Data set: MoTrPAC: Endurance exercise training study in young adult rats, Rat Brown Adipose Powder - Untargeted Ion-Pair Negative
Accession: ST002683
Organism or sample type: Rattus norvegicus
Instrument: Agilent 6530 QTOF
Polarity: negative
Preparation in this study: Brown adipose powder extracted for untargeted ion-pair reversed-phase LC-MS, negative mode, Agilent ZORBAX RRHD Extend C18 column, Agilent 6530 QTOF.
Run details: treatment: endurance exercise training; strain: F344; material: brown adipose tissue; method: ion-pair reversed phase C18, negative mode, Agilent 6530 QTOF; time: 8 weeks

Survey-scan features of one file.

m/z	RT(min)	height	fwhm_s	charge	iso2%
518.253	14.63	7.3e3	6	-	-
985.208	14.63	7.2e3	8	1	-
1070.183	14.63	5.9e3	9	1	-
323.159	14.63	5.6e3	9	1	-
754.499	14.63	4.6e3	6	-	-
527.309	14.63	3.9e3	6	-	-
1155.157	14.63	3.4e3	9	1	-
730.281	14.65	1.2e4	5	1	20
557.411	14.65	9.9e3	5	1	-
314.160	14.65	8.6e3	6	1	-
824.529	14.65	5.1e3	5	1	-
394.163	14.65	2.9e3	7	-	-
554.437	14.65	2.8e3	5	-	-
293.170	14.65	2.6e3	8	-	-
565.315	14.65	2.5e3	5	-	-
865.421	14.68	9.1e3	3	-	-
756.369	14.68	9.0e3	5	-	-
734.393	14.68	8.2e3	5	1	-
934.588	14.68	6.2e3	5	-	-
841.344	14.68	4.6e3	5	-	-
677.146	14.68	4.1e3	4	-	-
570.310	14.68	3.1e3	27	-	-
374.153	14.68	3.0e3	9	-	-
625.331	14.68	2.9e3	8	-	-
730.290	14.70	1.0e4	5	1	-
815.265	14.70	9.7e3	5	-	-
761.115	14.70	9.0e3	6	-	-
314.164	14.70	8.5e3	5	-	-
1000.282	14.70	5.6e3	6	1	-
280.153	14.70	3.8e3	4	-	-
647.311	14.70	3.4e3	9	-	-
600.319	14.70	2.8e3	5	-	-
752.482	14.70	2.5e3	6	-	-
809.583	14.72	5.7e3	5	-	-
498.253	14.72	4.1e3	5	-	-
283.258	14.72	2.9e3	5	-	-
552.321	14.72	2.5e3	5	-	-
126.984	14.72	2.4e3	25	-	-
397.218	14.73	9.6e3	4	-	-
1075.964	14.73	3.5e3	9	-	-
472.330	14.73	2.6e3	5	-	-
741.809	14.78	6.5e3	5	-	-
298.157	14.78	6.3e3	15	-	-
826.786	14.78	5.6e3	5	-	-
911.764	14.78	4.2e3	6	-	-
1000.303	14.78	2.9e3	9	-	-
1046.347	14.78	2.8e3	8	1	-
382.131	14.78	2.6e3	15	-	-
1038.020	14.78	2.4e3	9	-	-
522.303	14.80	1.2e4	5	1	-
680.267	14.80	1.1e4	5	-	-
544.279	14.80	1.1e4	7	1	-
486.876	14.80	1.0e4	10	-	-
571.854	14.80	8.8e3	11	-	-
496.312	14.80	6.9e3	18	-	-
557.427	14.80	6.6e3	5	1	-
765.244	14.80	5.5e3	5	-	-
489.365	14.80	4.5e3	8	1	-
996.743	14.80	3.7e3	5	-	-
1081.716	14.80	3.3e3	4	-	-
253.217	14.80	3.0e3	6	-	-
402.261	14.80	2.9e3	9	-	-
231.943	14.82	5.1e3	16	-	-
546.293	14.82	4.1e3	10	-	-
434.235	14.82	2.8e3	4	-	-
323.188	14.83	8.2e3	6	-	-
920.025	14.83	5.1e3	11	-	-
829.294	14.83	4.1e3	6	1	-
532.274	14.83	3.6e3	4	-	-
494.331	14.83	3.1e3	7	-	-
750.072	14.85	1.0e4	12	1	13
295.227	14.85	9.1e3	5	-	-
835.049	14.85	7.3e3	11	1	-
410.236	14.85	7.0e3	4	-	-
605.248	14.85	3.9e3	4	-	-
1005.006	14.85	3.7e3	11	-	-
928.289	14.85	3.3e3	9	-	-
535.240	14.85	3.2e3	4	-	-
810.238	14.85	2.9e3	5	-	-
810.600	14.85	2.8e3	32	-	-
637.361	14.85	2.5e3	11	-	-
933.431	14.85	2.4e3	10	-	-
407.188	14.87	8.3e3	10	-	-
868.517	14.87	7.5e3	4	-	-
673.358	14.87	7.0e3	9	-	-
651.377	14.87	6.7e3	8	-	-
976.305	14.87	6.7e3	8	1	19
557.385	14.87	6.0e3	5	1	-
826.470	14.87	5.5e3	5	-	-
860.254	14.87	5.1e3	4	-	-
502.285	14.87	4.0e3	5	-	-
818.501	14.87	4.0e3	5	1	-
640.283	14.87	3.9e3	5	-	-
471.214	14.87	3.2e3	4	-	-
848.452	14.87	3.0e3	10	1	-
659.341	14.87	2.6e3	10	-	-
415.353	14.87	2.5e3	10	-	-
497.315	14.87	2.4e3	15	-	-
571.289	14.88	8.9e3	5	-	-
758.335	14.88	5.0e3	8	1	-
